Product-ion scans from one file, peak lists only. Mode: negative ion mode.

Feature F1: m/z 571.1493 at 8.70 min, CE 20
- 187.0072 : 100
- 361.1510 : 3
- 571.1472 : 12

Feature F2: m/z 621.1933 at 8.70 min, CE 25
- 113.0243 : 6
- 145.0618 : 4
- 181.0507 : 7
- 241.1196 : 20
- 379.0649 : 100

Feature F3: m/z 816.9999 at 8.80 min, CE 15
- 187.0070 : 15
- 397.0035 : 100

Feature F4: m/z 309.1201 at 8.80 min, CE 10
- 241.1197 : 7
- 251.1139 : 1
- 263.1019 : 1
- 309.1195 : 100

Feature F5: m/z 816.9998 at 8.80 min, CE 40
- 107.0501 : 7
- 187.0070 : 100

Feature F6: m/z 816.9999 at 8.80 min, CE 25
- 187.0070 : 100
- 397.0036 : 26

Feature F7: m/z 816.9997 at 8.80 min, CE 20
- 187.0070 : 80
- 397.0035 : 100

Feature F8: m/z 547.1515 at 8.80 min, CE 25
- 187.0071 : 100

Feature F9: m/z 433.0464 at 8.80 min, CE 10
- 187.0069 : 2
- 301.0667 : 1
- 352.9811 : 1
- 353.0879 : 2
- 397.1117 : 1
- 433.0448 : 100

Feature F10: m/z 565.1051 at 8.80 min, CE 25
- 354.1067 : 13
- 394.1016 : 10
- 412.1122 : 26
- 444.0842 : 100
- 445.0872 : 8
- 446.1000 : 26
- 565.1042 : 24

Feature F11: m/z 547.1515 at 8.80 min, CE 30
- 187.0070 : 100

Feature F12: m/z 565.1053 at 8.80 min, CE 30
- 236.0648 : 4
- 248.0648 : 6
- 285.0851 : 4
- 326.0427 : 6
- 328.0582 : 6
- 343.0730 : 4
- 354.1068 : 48
- 366.1069 : 6
- 394.1016 : 9
- 412.1123 : 36
- 444.0843 : 100
- 445.0873 : 6
- 446.1000 : 34
- 565.1047 : 6

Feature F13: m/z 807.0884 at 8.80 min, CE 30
- 187.0070 : 100
- 397.0036 : 26

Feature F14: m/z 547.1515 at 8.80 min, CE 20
- 187.0070 : 100

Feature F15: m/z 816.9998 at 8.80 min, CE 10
- 187.0069 : 4
- 397.0035 : 100

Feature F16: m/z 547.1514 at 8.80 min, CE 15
- 187.0070 : 100

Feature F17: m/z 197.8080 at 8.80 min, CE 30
- 160.8418 : 37
- 162.8388 : 100
- 197.8078 : 16

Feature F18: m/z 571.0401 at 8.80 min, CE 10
- 535.0626 : 4
- 571.0390 : 100

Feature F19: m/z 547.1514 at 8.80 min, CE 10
- 187.0070 : 100

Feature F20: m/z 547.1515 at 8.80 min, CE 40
- 79.9572 : 5
- 107.0501 : 11
- 187.0070 : 100

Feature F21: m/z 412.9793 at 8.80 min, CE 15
- 187.0071 : 100
- 203.0020 : 10
- 333.0117 : 18

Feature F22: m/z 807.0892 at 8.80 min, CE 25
- 187.0070 : 100
- 397.0035 : 90

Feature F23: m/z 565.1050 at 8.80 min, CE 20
- 394.1016 : 10
- 412.1122 : 21
- 444.0841 : 99
- 445.0874 : 8
- 446.0998 : 19
- 478.0721 : 4
- 565.1041 : 100

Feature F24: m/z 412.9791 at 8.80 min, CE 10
- 187.0070 : 100
- 203.0019 : 6
- 333.0114 : 4

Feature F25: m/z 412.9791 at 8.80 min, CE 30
- 107.0501 : 4
- 187.0070 : 100
- 203.0020 : 12
- 333.0117 : 99

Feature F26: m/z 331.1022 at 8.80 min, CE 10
- 88.9879 : 1
- 263.1037 : 3
- 331.1015 : 100

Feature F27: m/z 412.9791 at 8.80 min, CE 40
- 79.9572 : 10
- 80.9650 : 4
- 107.0501 : 26
- 123.0450 : 4
- 187.0070 : 85
- 203.0020 : 7
- 333.0118 : 100

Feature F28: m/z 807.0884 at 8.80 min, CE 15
- 187.0070 : 16
- 397.0035 : 100

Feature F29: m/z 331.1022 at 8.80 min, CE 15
- 88.9879 : 1
- 113.0244 : 1
- 141.0169 : 1
- 155.0713 : 1
- 217.9314 : 1
- 263.1035 : 4
- 331.1015 : 100

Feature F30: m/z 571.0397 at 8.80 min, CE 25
- 96.9587 : 3
- 113.0230 : 5
- 193.0341 : 3
- 319.0661 : 12
- 433.0303 : 11
- 535.0620 : 100
- 536.0655 : 15
- 571.0388 : 19

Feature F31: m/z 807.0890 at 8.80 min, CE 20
- 187.0070 : 39
- 397.0035 : 100

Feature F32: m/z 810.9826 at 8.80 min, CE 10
- 187.0070 : 12
- 397.0036 : 7
- 399.0005 : 3
- 600.9830 : 100

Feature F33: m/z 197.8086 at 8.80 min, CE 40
- 160.8421 : 36
- 162.8391 : 100

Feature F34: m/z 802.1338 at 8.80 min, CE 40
- 107.0500 : 4
- 187.0070 : 100

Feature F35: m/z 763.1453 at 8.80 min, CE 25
- 194.0443 : 6
- 216.0263 : 38
- 370.0768 : 3
- 392.0589 : 100
- 393.0623 : 11

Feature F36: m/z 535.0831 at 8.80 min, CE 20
- 187.0070 : 100

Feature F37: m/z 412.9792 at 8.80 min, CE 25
- 187.0071 : 100
- 203.0020 : 13
- 333.0118 : 80

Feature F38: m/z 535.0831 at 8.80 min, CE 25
- 187.0070 : 100

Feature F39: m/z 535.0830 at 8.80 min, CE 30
- 187.0070 : 100

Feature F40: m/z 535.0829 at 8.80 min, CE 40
- 79.9572 : 5
- 107.0501 : 14
- 187.0070 : 100

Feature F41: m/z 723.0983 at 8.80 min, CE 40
- 79.9572 : 6
- 107.0501 : 16
- 187.0070 : 100

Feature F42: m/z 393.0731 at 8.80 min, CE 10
- 175.0247 : 1
- 187.0069 : 1
- 193.0353 : 1
- 325.0724 : 1
- 347.0561 : 1
- 393.0717 : 100

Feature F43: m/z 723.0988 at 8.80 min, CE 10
- 187.0071 : 100

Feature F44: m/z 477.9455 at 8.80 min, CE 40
- 79.9572 : 5
- 107.0501 : 13
- 187.0070 : 100
- 188.0106 : 6
- 274.0411 : 16
- 351.9837 : 3

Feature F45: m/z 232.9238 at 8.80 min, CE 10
- 164.9271 : 1
- 187.0070 : 14
- 188.9417 : 1
- 189.0037 : 1
- 204.9984 : 1
- 232.9231 : 100

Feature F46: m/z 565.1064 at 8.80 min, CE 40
- 150.0172 : 25
- 193.0232 : 16
- 197.0567 : 22
- 219.0388 : 18
- 236.0654 : 47
- 248.0654 : 35
- 250.0811 : 24
- 285.0860 : 23
- 294.0710 : 21
- 311.1015 : 26
- 328.0588 : 25
- 354.1075 : 100
- 412.1130 : 28
- 444.0850 : 25

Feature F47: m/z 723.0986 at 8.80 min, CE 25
- 187.0070 : 100

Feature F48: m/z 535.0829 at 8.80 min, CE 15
- 187.0070 : 100

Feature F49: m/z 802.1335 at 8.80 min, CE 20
- 187.0070 : 100
- 266.9641 : 6
- 375.0218 : 5

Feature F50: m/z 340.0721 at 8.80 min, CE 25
- 165.0411 : 100
- 166.0446 : 5

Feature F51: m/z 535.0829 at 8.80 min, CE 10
- 187.0070 : 100
- 535.0806 : 6

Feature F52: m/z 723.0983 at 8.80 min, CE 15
- 187.0071 : 100

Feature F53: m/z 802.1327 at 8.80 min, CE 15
- 187.0070 : 100
- 266.9642 : 15
- 375.0216 : 30
- 392.0483 : 11
- 397.0032 : 3

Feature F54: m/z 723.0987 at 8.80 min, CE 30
- 107.0501 : 3
- 187.0070 : 100

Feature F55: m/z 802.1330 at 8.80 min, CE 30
- 187.0070 : 100

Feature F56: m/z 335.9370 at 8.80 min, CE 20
- 187.0070 : 100
- 188.0106 : 4

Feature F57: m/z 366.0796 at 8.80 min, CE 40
- 79.9573 : 6
- 85.0294 : 4
- 96.9600 : 4
- 107.0502 : 6
- 113.0242 : 3
- 146.0611 : 13
- 157.0061 : 6
- 190.0511 : 4
- 211.0408 : 12
- 253.0878 : 96
- 258.9373 : 8
- 268.1113 : 100
- 271.0982 : 8
- 286.1218 : 28

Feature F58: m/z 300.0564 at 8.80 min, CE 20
- 124.0074 : 100
- 162.0230 : 3
- 187.0071 : 7
- 188.0097 : 3
- 220.0614 : 5
- 256.0651 : 9
- 272.0690 : 11
- 300.0534 : 57

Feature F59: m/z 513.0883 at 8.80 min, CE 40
- 79.9573 : 7
- 107.0501 : 15
- 187.0070 : 100
- 223.0614 : 5
- 242.9647 : 4
- 325.0724 : 3
- 369.1133 : 5
- 387.1242 : 5

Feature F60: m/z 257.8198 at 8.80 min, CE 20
- 189.0028 : 6
- 219.8454 : 48
- 221.8424 : 100
- 257.8192 : 4

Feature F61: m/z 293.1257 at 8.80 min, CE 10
- 165.0553 : 2
- 247.0023 : 4
- 249.0450 : 1
- 249.9944 : 1
- 293.1245 : 100

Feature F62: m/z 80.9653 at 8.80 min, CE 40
- 63.9623 : 3
- 80.9650 : 100

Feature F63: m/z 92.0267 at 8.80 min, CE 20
- 65.0144 : 1
- 82.0058 : 2
- 92.0267 : 100

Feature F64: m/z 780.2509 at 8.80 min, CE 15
- 187.0070 : 100
- 397.0035 : 4

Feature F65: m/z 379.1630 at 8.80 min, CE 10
- 113.0240 : 3
- 175.0247 : 6
- 187.0070 : 13
- 189.0029 : 1
- 243.8444 : 1
- 270.9598 : 13
- 299.0605 : 15
- 299.9409 : 2
- 311.0774 : 3
- 379.1608 : 100

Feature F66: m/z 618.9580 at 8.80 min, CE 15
- 187.0070 : 100
- 350.9844 : 6
- 430.9406 : 15
- 431.9493 : 4
- 457.0407 : 5
- 459.0421 : 24
- 538.9987 : 71
- 618.9559 : 4

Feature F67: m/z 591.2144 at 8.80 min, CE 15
- 187.0070 : 100

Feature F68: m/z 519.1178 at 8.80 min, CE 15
- 187.0070 : 100

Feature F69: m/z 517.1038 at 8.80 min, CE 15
- 187.0070 : 100
- 306.9367 : 7
- 306.9570 : 6
- 397.0042 : 4

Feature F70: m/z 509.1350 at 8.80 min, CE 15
- 187.0070 : 100
- 377.1212 : 3

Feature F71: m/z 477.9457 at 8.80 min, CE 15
- 187.0069 : 100
- 188.0105 : 8
- 318.0310 : 7
- 351.9824 : 11
- 353.9980 : 11
- 397.9876 : 84
- 431.9418 : 8
- 433.9549 : 5
- 477.9449 : 6

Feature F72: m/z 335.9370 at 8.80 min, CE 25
- 107.0500 : 4
- 187.0069 : 100
- 188.0105 : 4

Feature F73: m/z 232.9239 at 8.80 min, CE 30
- 75.0086 : 4
- 79.9573 : 9
- 107.0501 : 100
- 125.8731 : 49
- 151.0592 : 8
- 153.0557 : 9
- 187.0070 : 14
- 189.0070 : 4
- 204.9986 : 10
- 232.9230 : 47

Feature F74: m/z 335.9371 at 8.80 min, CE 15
- 187.0069 : 100
- 188.0104 : 5

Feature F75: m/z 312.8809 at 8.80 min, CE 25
- 187.0070 : 18
- 232.9230 : 100
- 269.0476 : 3

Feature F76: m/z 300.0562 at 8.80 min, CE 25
- 124.0073 : 100
- 176.0717 : 5
- 187.0071 : 8
- 188.0107 : 7
- 220.0613 : 4
- 272.0689 : 22
- 300.0558 : 12

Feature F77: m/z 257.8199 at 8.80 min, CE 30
- 178.0508 : 4
- 189.0028 : 4
- 219.8454 : 49
- 221.8424 : 100

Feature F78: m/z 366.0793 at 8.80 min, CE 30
- 96.9600 : 4
- 113.0243 : 5
- 146.0611 : 5
- 157.0061 : 6
- 187.0072 : 4
- 190.0510 : 8
- 236.9630 : 4
- 253.0877 : 10
- 258.9371 : 6
- 268.1112 : 66
- 286.1218 : 100
- 366.0783 : 5

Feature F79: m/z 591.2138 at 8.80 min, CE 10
- 187.0069 : 100

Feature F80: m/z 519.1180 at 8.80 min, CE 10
- 187.0070 : 100

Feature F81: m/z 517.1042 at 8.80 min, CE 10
- 187.0070 : 100
- 306.9370 : 4

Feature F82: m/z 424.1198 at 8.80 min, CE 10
- 113.0239 : 1
- 175.0245 : 1
- 187.0070 : 2
- 200.9648 : 1
- 335.0394 : 1
- 372.1208 : 1
- 390.1302 : 2
- 406.1081 : 1
- 424.1191 : 100

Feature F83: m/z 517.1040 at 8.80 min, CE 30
- 187.0070 : 100
- 188.0107 : 4
- 226.9794 : 3

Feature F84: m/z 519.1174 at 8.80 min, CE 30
- 107.0501 : 4
- 187.0070 : 100

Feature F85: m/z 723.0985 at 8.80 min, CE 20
- 187.0070 : 100

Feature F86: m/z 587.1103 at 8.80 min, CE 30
- 107.0499 : 3
- 187.0070 : 100
- 189.0028 : 3
- 319.0314 : 3
- 427.0905 : 5

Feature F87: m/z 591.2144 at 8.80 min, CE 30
- 187.0070 : 100

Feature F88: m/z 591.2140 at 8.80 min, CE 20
- 187.0070 : 100

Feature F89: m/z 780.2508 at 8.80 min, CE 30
- 187.0070 : 100

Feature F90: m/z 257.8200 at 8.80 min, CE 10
- 189.0027 : 12
- 219.8455 : 48
- 221.8425 : 100
- 257.8193 : 97

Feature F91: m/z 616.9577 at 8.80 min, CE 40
- 107.0501 : 5
- 187.0070 : 63
- 348.9843 : 5
- 377.0848 : 100

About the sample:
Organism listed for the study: Homo sapiens
Project: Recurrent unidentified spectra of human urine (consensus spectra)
